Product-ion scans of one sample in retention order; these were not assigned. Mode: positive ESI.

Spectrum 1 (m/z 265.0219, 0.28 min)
84.9593=29 / 98.9750=100 / 110.9737=41 / 112.9901=20 / 116.9852=25 / 128.9845=28 / 130.9999=21 / 136.9305=29 / 144.9825=18 / 158.9965=22

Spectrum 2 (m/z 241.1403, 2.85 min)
91.0559=7 / 105.0679=11 / 107.0474=9 / 111.0456=7 / 121.0639=7 / 123.0808=8 / 133.0991=11 / 147.0782=8 / 181.0498=7 / 241.1409=100

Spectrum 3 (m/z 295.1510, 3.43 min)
179.0841=22 / 207.0785=29 / 209.0951=20 / 210.0710=23 / 211.0743=27 / 223.0750=62 / 225.0894=100 / 237.0899=29 / 279.1372=25 / 295.1488=30

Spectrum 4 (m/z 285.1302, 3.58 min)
81.0691=10 / 93.0687=11 / 123.0802=16 / 125.0602=12 / 131.0833=11 / 149.0972=13 / 151.0758=9 / 205.1213=14 / 209.0481=9 / 285.1280=100

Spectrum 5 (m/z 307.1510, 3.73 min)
91.0532=11 / 107.0841=10 / 123.0792=16 / 147.0428=19 / 151.0367=13 / 211.0731=20 / 237.0853=15 / 245.0927=11 / 263.1078=13 / 307.1484=100

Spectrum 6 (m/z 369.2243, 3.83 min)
121.0663=2 / 195.0982=4 / 229.0750=2 / 243.1346=2 / 331.1880=2 / 349.1947=6 / 350.2029=2 / 351.2124=3 / 367.2072=40 / 369.2232=100

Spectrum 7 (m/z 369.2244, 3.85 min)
135.0780=3 / 137.0584=3 / 163.0727=3 / 195.0989=7 / 211.0630=3 / 229.0771=3 / 247.0784=3 / 349.1998=9 / 367.2079=51 / 369.2240=100

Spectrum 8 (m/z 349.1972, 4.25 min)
107.0846=40 / 121.1008=30 / 133.1002=33 / 147.0783=30 / 161.0946=28 / 285.1820=32 / 315.1943=41 / 331.1900=31 / 347.1785=45 / 349.1981=100

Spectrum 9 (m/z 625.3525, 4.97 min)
185.0950=21 / 186.0988=3 / 267.1743=4 / 313.1792=53 / 314.1826=13 / 477.9878=5 / 540.0058=13 / 558.0167=4 / 622.0280=100 / 623.0302=28

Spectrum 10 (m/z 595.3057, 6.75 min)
211.0739=30 / 223.0748=49 / 253.0850=25 / 279.1377=90 / 295.1318=100 / 296.1358=22 / 559.2815=100 / 560.2884=38 / 577.2924=22 / 593.3606=23

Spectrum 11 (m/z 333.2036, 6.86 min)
107.0841=8 / 119.0842=17 / 123.0771=5 / 147.1165=8 / 159.1146=7 / 189.1314=7 / 249.1170=5 / 277.1460=6 / 319.1897=6 / 333.2050=100

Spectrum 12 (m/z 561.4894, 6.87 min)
81.0691=9 / 109.1001=11 / 267.1189=9 / 307.2623=14 / 345.2053=12 / 449.3619=10 / 543.4761=17 / 559.3251=14 / 559.3536=12 / 561.4873=100

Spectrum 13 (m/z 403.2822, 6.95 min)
113.0593=5 / 123.0414=16 / 133.0991=5 / 197.0763=10 / 225.0402=6 / 267.0851=6 / 385.2756=7 / 401.2269=6 / 401.2653=11 / 403.2811=100

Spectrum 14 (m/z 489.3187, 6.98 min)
133.0997=11 / 209.0793=8 / 247.1305=22 / 304.1995=11 / 317.2037=10 / 333.1984=8 / 471.3099=15 / 487.3042=51 / 487.3354=62 / 489.3163=100

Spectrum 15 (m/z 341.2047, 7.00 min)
97.0666=6 / 119.0867=7 / 123.0799=6 / 163.0749=7 / 183.0628=5 / 193.0835=6 / 209.0782=14 / 211.0934=6 / 339.1867=9 / 341.2050=100

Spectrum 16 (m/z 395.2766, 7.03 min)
113.0616=4 / 119.0843=4 / 137.0960=3 / 161.1322=3 / 193.0842=4 / 209.0791=4 / 267.1181=4 / 353.2096=4 / 393.2096=10 / 395.2752=100

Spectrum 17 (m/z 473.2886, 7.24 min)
187.1108=100 / 188.1138=16 / 199.1113=5 / 213.1261=5 / 227.1396=5 / 269.1890=8 / 315.1946=15 / 316.1942=5 / 471.3042=6 / 473.2945=4

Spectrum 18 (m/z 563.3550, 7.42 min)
123.0404=3 / 209.0769=3 / 265.1024=4 / 267.1198=8 / 319.2218=12 / 320.2268=3 / 329.2044=3 / 375.2498=6 / 561.3392=32 / 563.3547=100

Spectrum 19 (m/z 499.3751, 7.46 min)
109.1004=4 / 123.0413=8 / 237.1088=4 / 255.1206=4 / 329.2452=4 / 413.3033=6 / 496.3406=4 / 497.2959=5 / 497.3592=67 / 499.3750=100

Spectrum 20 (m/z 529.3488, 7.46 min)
123.0405=10 / 211.0922=8 / 329.2036=12 / 343.2242=15 / 347.2198=9 / 387.2484=13 / 413.2635=16 / 431.2737=17 / 527.3312=50 / 529.3472=100

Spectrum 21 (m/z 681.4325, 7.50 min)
123.0428=5 / 137.0585=6 / 195.0963=5 / 209.0760=5 / 211.0957=9 / 315.1930=5 / 333.2010=6 / 678.4297=13 / 679.4282=27 / 681.4340=100

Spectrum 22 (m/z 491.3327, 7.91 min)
123.0389=6 / 137.0560=4 / 177.0893=4 / 195.0962=5 / 211.0947=17 / 337.1780=66 / 338.1799=15 / 339.1887=7 / 488.3398=7 / 489.2977=100

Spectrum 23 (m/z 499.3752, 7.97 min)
121.1014=1 / 123.0414=2 / 177.0867=1 / 181.0823=2 / 197.0753=2 / 207.1007=1 / 255.1193=2 / 496.3407=1 / 497.3586=34 / 499.3755=100

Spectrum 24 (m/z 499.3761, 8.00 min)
109.1000=2 / 123.0405=4 / 123.0795=2 / 123.1152=3 / 133.1008=2 / 135.1159=2 / 181.0836=2 / 237.1083=3 / 497.3586=67 / 499.3757=100

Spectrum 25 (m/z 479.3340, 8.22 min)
109.1001=66 / 123.0407=50 / 179.0695=66 / 221.1126=43 / 235.1324=39 / 237.1113=63 / 321.2453=70 / 476.3448=73 / 477.2567=61 / 477.3418=100

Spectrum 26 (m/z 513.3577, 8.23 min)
123.0416=22 / 181.0824=14 / 193.0824=14 / 197.0775=16 / 211.0920=15 / 371.2544=22 / 415.2805=27 / 429.2965=20 / 511.3361=54 / 513.3549=100

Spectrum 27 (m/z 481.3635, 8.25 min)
123.0411=9 / 179.0689=6 / 193.0804=6 / 195.0988=7 / 237.1094=10 / 251.1248=7 / 295.1467=6 / 321.2420=8 / 479.3420=16 / 481.3649=100

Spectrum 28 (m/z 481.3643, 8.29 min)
123.0433=5 / 195.0988=4 / 235.1264=5 / 263.1614=4 / 264.2689=17 / 265.2482=4 / 366.2948=4 / 397.3057=12 / 479.3365=9 / 481.3636=100

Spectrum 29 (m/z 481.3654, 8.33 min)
123.0400=7 / 137.0565=5 / 193.0836=6 / 237.1067=9 / 263.1600=4 / 351.1745=4 / 397.3054=15 / 478.3439=4 / 479.3526=5 / 481.3637=100

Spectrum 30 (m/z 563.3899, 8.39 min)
165.0872=25 / 207.0985=32 / 207.1349=100 / 208.1380=19 / 249.1455=13 / 251.1235=31 / 267.1547=23 / 561.3719=10 / 561.3933=10 / 563.3960=23

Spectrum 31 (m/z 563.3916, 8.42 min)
123.0400=6 / 165.0882=18 / 207.0977=23 / 207.1349=100 / 208.1380=13 / 249.1450=14 / 251.1250=26 / 267.1551=13 / 561.4024=8 / 563.3901=11

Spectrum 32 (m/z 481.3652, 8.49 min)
123.0397=3 / 179.1035=2 / 181.0823=4 / 193.0804=2 / 221.1158=2 / 235.1269=2 / 255.1176=2 / 479.2678=2 / 479.3491=4 / 481.3643=100

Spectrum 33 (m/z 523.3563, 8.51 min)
221.1150=6 / 264.2697=28 / 306.2783=9 / 402.2959=6 / 440.3305=6 / 448.3001=11 / 462.3173=40 / 463.3239=14 / 521.3401=10 / 523.3594=100

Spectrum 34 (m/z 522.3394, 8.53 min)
264.2689=60 / 265.2690=21 / 306.2788=13 / 307.2812=12 / 440.3365=11 / 448.3008=23 / 462.3186=82 / 463.3195=21 / 519.4019=10 / 522.3389=100

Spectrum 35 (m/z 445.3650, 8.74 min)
121.0615=4 / 123.0415=10 / 137.0571=3 / 181.0814=7 / 183.0606=3 / 197.0789=5 / 255.1184=7 / 443.2274=3 / 443.3478=8 / 445.3640=100

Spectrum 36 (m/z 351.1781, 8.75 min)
123.0443=12 / 221.1126=8 / 237.1113=8 / 291.1208=9 / 291.1522=8 / 291.2282=8 / 293.1368=9 / 349.1823=100 / 349.2308=8 / 351.1822=19

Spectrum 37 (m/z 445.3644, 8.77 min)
123.0412=21 / 137.0553=16 / 181.0797=9 / 195.0981=11 / 197.0807=12 / 209.0780=14 / 235.1294=10 / 313.1618=10 / 443.3464=16 / 445.3644=100

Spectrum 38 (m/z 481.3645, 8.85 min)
123.0426=30 / 137.0553=13 / 181.0820=10 / 193.0802=18 / 209.0793=10 / 237.1069=23 / 277.1383=9 / 479.2301=11 / 479.3460=10 / 481.3637=100

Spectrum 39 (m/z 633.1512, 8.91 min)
123.0410=16 / 226.9517=7 / 237.1106=7 / 317.2070=6 / 329.1559=10 / 333.2042=6 / 337.2367=6 / 631.3979=8 / 631.4572=9 / 633.1482=100

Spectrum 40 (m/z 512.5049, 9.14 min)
123.0420=9 / 137.0576=8 / 181.0832=8 / 256.2625=100 / 257.2660=22 / 274.2719=10 / 283.2626=87 / 284.2661=26 / 311.2937=8 / 512.5030=89

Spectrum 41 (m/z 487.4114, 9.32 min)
123.0404=7 / 137.0574=6 / 179.1036=3 / 181.0815=5 / 184.8876=3 / 207.0973=2 / 209.0765=6 / 485.2622=4 / 485.3969=16 / 487.4106=100

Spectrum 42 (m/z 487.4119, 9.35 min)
123.0405=7 / 137.0550=4 / 158.9624=5 / 193.0825=4 / 197.0778=6 / 209.0783=8 / 223.0950=5 / 485.2718=4 / 485.3980=15 / 487.4114=100

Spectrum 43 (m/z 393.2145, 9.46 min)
184.8891=11 / 193.0801=10 / 207.0978=8 / 209.0774=7 / 223.0939=7 / 237.1086=6 / 391.1696=11 / 391.2058=11 / 391.2361=10 / 393.2096=100

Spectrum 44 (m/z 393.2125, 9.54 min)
184.8879=6 / 191.0650=8 / 209.0784=10 / 223.0950=9 / 235.1263=6 / 237.1081=5 / 333.2028=6 / 391.1978=11 / 391.2407=13 / 393.2094=100

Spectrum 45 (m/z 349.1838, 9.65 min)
121.0613=3 / 123.0779=3 / 235.1296=3 / 291.1169=4 / 291.1580=3 / 293.1331=3 / 331.1854=3 / 347.1773=5 / 347.2151=4 / 349.1832=100

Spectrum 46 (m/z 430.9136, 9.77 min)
90.9770=74 / 123.0412=24 / 158.9628=100 / 179.0634=16 / 181.0824=25 / 184.8882=40 / 209.0778=22 / 226.9490=63 / 237.1057=14 / 429.3197=17

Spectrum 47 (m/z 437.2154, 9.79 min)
123.0411=54 / 177.0870=27 / 184.8876=100 / 193.0804=60 / 223.0915=25 / 251.0881=26 / 252.8745=54 / 307.1479=28 / 435.1902=27 / 435.2310=33

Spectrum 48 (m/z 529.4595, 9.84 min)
90.9759=5 / 123.0409=8 / 137.0557=3 / 158.9629=5 / 181.0827=5 / 197.0782=5 / 527.2943=3 / 527.3851=4 / 527.4459=15 / 529.4589=100

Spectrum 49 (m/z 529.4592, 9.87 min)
123.0412=11 / 137.0560=6 / 158.9626=6 / 181.0834=5 / 195.0986=5 / 197.0785=6 / 209.0785=5 / 226.9509=5 / 527.4440=15 / 529.4600=100

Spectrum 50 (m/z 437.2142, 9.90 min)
123.0405=65 / 181.0820=32 / 184.8874=100 / 193.0816=33 / 209.0760=34 / 235.1277=24 / 237.1115=25 / 251.1238=27 / 252.8716=30 / 435.2194=37

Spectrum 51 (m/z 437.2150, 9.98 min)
123.0414=64 / 179.0690=28 / 181.0832=51 / 184.8883=100 / 191.0678=28 / 193.0820=43 / 209.0778=53 / 237.1095=39 / 251.1221=33 / 252.8739=30

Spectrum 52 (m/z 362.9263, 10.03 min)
90.9765=100 / 123.0408=23 / 158.9621=45 / 179.0673=11 / 193.0823=15 / 226.9519=20 / 295.1161=13 / 305.2106=12 / 307.1521=11 / 361.2702=21

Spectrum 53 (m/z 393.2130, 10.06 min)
123.0395=11 / 209.0771=6 / 237.1040=4 / 249.1084=4 / 333.2036=6 / 335.1803=8 / 391.1697=4 / 391.2099=10 / 391.2429=11 / 393.2087=100

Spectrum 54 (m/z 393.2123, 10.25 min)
123.0413=7 / 205.0804=4 / 209.0774=9 / 221.1179=5 / 235.1322=6 / 333.1997=5 / 335.1833=8 / 391.2039=10 / 391.2420=11 / 393.2103=100

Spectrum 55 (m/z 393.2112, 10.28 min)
123.0409=6 / 193.0814=8 / 209.0773=5 / 223.0931=7 / 235.1289=6 / 277.1458=6 / 335.1834=6 / 391.2167=9 / 391.2450=13 / 393.2100=100

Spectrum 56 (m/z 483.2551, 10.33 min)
123.0404=70 / 181.0841=31 / 183.0632=18 / 195.0971=18 / 209.0776=28 / 221.1132=23 / 235.1291=22 / 237.1103=36 / 295.1484=20 / 481.2602=100

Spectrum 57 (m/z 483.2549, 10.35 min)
123.0412=70 / 137.0561=24 / 164.0799=20 / 181.0828=35 / 195.0975=31 / 197.0765=26 / 223.0937=23 / 237.1077=43 / 481.2605=100 / 483.2549=22

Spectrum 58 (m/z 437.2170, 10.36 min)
123.0401=100 / 137.0571=30 / 177.0878=30 / 184.8891=49 / 193.0836=50 / 209.0779=47 / 237.1075=46 / 249.1079=39 / 251.1246=45 / 435.2223=32

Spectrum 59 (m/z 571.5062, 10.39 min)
123.0414=12 / 137.0551=6 / 181.0824=6 / 195.0985=6 / 197.0766=6 / 237.1097=7 / 253.1031=4 / 569.3109=8 / 569.4919=7 / 571.5057=100

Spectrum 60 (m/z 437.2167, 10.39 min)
123.0404=100 / 137.0562=39 / 179.0680=42 / 181.0806=35 / 184.8903=45 / 193.0817=37 / 209.0765=76 / 235.1317=35 / 251.0878=43 / 435.2364=38

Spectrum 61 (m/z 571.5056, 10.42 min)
123.0408=19 / 137.0571=12 / 181.0830=13 / 195.0982=13 / 197.0773=10 / 267.1182=7 / 295.1485=7 / 569.3070=12 / 569.4911=22 / 571.5045=100

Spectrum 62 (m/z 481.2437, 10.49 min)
123.0408=100 / 137.0576=43 / 179.0667=42 / 181.0850=55 / 193.0833=93 / 197.0769=57 / 209.0773=49 / 223.0929=54 / 237.1081=80 / 295.1496=48

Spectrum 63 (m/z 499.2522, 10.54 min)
90.9765=44 / 123.0410=100 / 137.0564=36 / 158.9635=74 / 181.0829=55 / 195.0988=26 / 197.0784=30 / 226.9518=63 / 237.1078=26 / 255.1206=33

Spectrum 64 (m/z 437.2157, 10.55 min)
123.0398=100 / 179.0678=72 / 191.0675=50 / 193.0811=74 / 209.0781=69 / 235.1309=54 / 237.1086=57 / 249.1072=53 / 253.1419=51 / 435.2345=72

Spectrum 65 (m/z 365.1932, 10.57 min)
90.9764=100 / 123.0398=23 / 158.9633=55 / 193.0830=22 / 226.9518=23 / 237.1095=26 / 307.1492=16 / 309.1661=19 / 363.1726=35 / 365.1942=29

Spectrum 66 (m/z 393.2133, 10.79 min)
123.0402=6 / 193.0838=6 / 209.0771=8 / 235.1297=8 / 333.1655=7 / 333.2017=5 / 335.1792=7 / 391.2059=15 / 391.2482=12 / 393.2102=100

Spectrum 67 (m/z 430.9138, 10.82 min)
90.9761=47 / 123.0426=25 / 158.9633=100 / 197.0766=11 / 209.0794=16 / 226.9504=40 / 249.1122=9 / 251.0888=12 / 255.1172=10 / 429.3059=15

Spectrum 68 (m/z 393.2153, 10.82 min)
179.0668=5 / 193.0829=7 / 223.0915=6 / 293.1702=5 / 333.1682=9 / 335.1827=9 / 391.2098=9 / 391.2408=12 / 391.2772=6 / 393.2101=100

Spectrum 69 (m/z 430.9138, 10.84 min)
90.9764=65 / 123.0406=31 / 158.9629=100 / 181.0837=13 / 207.0975=14 / 209.0779=39 / 223.0924=13 / 226.9507=52 / 255.1194=14 / 295.1101=13

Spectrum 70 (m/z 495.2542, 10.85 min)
123.0409=100 / 137.0569=42 / 158.9638=42 / 181.0832=42 / 193.0820=50 / 195.0998=27 / 197.0770=30 / 209.0774=26 / 226.9493=38 / 237.1092=36

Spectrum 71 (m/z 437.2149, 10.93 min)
123.0406=100 / 137.0558=52 / 193.0809=57 / 209.0760=57 / 223.0911=33 / 237.1083=30 / 251.0887=29 / 251.1252=34 / 267.1168=31 / 435.3072=33

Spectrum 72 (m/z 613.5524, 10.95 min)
123.0414=17 / 181.0814=11 / 197.0774=8 / 237.1095=8 / 253.1028=7 / 255.1226=8 / 329.1583=9 / 611.4183=7 / 611.5396=7 / 613.5533=100

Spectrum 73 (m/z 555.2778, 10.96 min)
123.0412=100 / 137.0559=45 / 181.0818=61 / 193.0816=39 / 195.0970=42 / 197.0774=41 / 237.1090=47 / 311.1435=37 / 552.6359=47 / 553.2870=56

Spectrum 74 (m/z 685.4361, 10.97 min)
123.0399=1 / 197.0781=1 / 685.4365=100

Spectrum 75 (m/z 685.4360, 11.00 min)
123.0413=1 / 137.0565=1 / 181.0813=1 / 195.0993=1 / 197.0778=1 / 329.1561=1 / 683.5978=1 / 685.4360=100

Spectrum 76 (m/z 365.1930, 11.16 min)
90.9758=100 / 123.0411=34 / 158.9639=54 / 179.0665=17 / 181.0815=17 / 226.9508=17 / 237.1087=38 / 307.1485=27 / 363.1759=41 / 365.1910=44

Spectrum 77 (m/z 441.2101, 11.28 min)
123.0409=100 / 179.0683=31 / 181.0825=40 / 193.0832=41 / 197.0763=36 / 235.1312=33 / 237.1079=57 / 251.1242=33 / 255.1202=60 / 439.2303=50

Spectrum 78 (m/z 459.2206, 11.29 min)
123.0412=100 / 137.0557=48 / 181.0820=36 / 183.0611=22 / 193.0824=28 / 195.0980=22 / 197.0778=37 / 237.1093=29 / 255.1210=53 / 269.1362=25

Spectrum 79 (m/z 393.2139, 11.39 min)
123.0412=14 / 193.0809=6 / 209.0775=12 / 223.0974=9 / 237.1118=8 / 333.2030=11 / 335.1825=8 / 391.2050=19 / 391.2425=12 / 393.2097=100

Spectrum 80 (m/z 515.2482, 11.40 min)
123.0407=100 / 137.0562=38 / 181.0829=67 / 195.0985=42 / 197.0782=48 / 209.0782=51 / 237.1096=52 / 251.1254=41 / 255.1193=68 / 512.4999=39

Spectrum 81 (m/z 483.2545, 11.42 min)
123.0412=100 / 179.0671=31 / 181.0833=37 / 193.0831=39 / 195.0981=42 / 209.0778=34 / 223.0951=48 / 235.1297=37 / 237.1096=58 / 481.2634=81

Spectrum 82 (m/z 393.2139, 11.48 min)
123.0413=13 / 193.0800=11 / 209.0770=10 / 221.1146=9 / 249.1099=8 / 277.1389=8 / 391.1783=8 / 391.2123=20 / 391.2418=17 / 393.2091=100

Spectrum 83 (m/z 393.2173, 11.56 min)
123.0401=91 / 163.0733=58 / 193.0821=67 / 205.0828=67 / 209.0765=60 / 221.1133=58 / 223.0924=92 / 391.2110=96 / 391.2451=100 / 391.2782=62

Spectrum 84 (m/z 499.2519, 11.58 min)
90.9767=43 / 123.0416=100 / 137.0567=47 / 158.9635=77 / 181.0834=57 / 193.0828=44 / 195.0991=47 / 197.0778=44 / 237.1086=61 / 255.1201=50

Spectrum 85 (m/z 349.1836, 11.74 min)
123.0405=3 / 163.0727=4 / 221.0770=3 / 235.1315=3 / 291.1577=6 / 293.1365=6 / 347.1474=4 / 347.1829=10 / 347.2570=4 / 349.1828=100

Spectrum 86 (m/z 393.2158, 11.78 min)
181.0818=45 / 193.0835=66 / 209.0783=61 / 235.1278=43 / 307.1520=55 / 333.2040=59 / 335.1809=75 / 391.2064=78 / 391.2423=100 / 391.2802=72

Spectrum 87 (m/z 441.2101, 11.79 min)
123.0408=100 / 179.0677=30 / 181.0834=43 / 193.0833=41 / 209.0769=34 / 223.0932=32 / 235.1297=35 / 237.1080=55 / 255.1203=29 / 311.1441=26

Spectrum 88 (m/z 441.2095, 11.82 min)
123.0411=100 / 137.0566=27 / 181.0826=36 / 197.0772=36 / 209.0788=39 / 223.0932=27 / 237.1086=47 / 251.1235=28 / 255.1183=26 / 439.2287=28

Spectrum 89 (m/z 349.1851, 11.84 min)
123.0410=4 / 193.0835=4 / 219.0990=3 / 237.1103=3 / 291.1231=4 / 291.1572=6 / 293.1345=7 / 347.1780=6 / 347.2538=5 / 349.1831=100

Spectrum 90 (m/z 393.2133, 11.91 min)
193.0828=10 / 209.0775=11 / 221.1119=13 / 223.0953=10 / 265.1036=9 / 333.2027=10 / 335.1855=8 / 391.1987=15 / 391.2460=14 / 393.2098=100

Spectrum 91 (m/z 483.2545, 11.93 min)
123.0410=74 / 137.0566=39 / 181.0829=59 / 197.0785=26 / 209.0777=35 / 223.0948=29 / 237.1098=52 / 255.1200=38 / 481.2607=100 / 483.2589=26

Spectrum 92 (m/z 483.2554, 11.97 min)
123.0421=61 / 137.0559=23 / 181.0828=25 / 195.0974=32 / 209.0766=32 / 223.0940=24 / 237.1086=45 / 255.1205=25 / 481.2599=100 / 483.2570=21

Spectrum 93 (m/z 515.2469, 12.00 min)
123.0406=100 / 137.0562=62 / 179.0678=33 / 181.0836=70 / 195.1000=30 / 197.0783=61 / 209.0774=26 / 237.1096=32 / 255.1185=36 / 309.1725=28

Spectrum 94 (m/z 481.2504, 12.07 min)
123.0416=100 / 177.0860=31 / 179.0664=45 / 181.0831=54 / 195.0983=29 / 223.0959=35 / 237.1082=58 / 251.1243=38 / 307.1505=34 / 479.2606=46

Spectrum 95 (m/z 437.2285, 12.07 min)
123.0408=84 / 179.0682=42 / 181.0830=48 / 193.0825=100 / 209.0792=75 / 223.0963=40 / 237.1087=63 / 251.1273=57 / 267.1154=42 / 435.2190=56

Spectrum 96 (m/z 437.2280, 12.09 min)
123.0416=15 / 137.0566=5 / 163.0711=6 / 177.0899=5 / 193.0816=10 / 195.0961=5 / 209.0776=11 / 251.1229=7 / 435.2255=5 / 437.2344=100

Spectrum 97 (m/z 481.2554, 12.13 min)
123.0418=11 / 137.0570=6 / 179.0661=6 / 181.0830=5 / 193.0833=5 / 235.1294=5 / 251.1258=5 / 295.1505=6 / 479.2578=5 / 481.2608=100

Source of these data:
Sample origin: Mus musculus
Acquired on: maXis
Study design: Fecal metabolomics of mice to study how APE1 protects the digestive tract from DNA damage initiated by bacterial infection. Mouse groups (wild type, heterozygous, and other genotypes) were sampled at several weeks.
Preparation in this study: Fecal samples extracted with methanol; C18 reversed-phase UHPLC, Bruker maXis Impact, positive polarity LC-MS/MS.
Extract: methanol
Material: feces
Method: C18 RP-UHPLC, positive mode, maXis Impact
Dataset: SEED Mouse Fecal
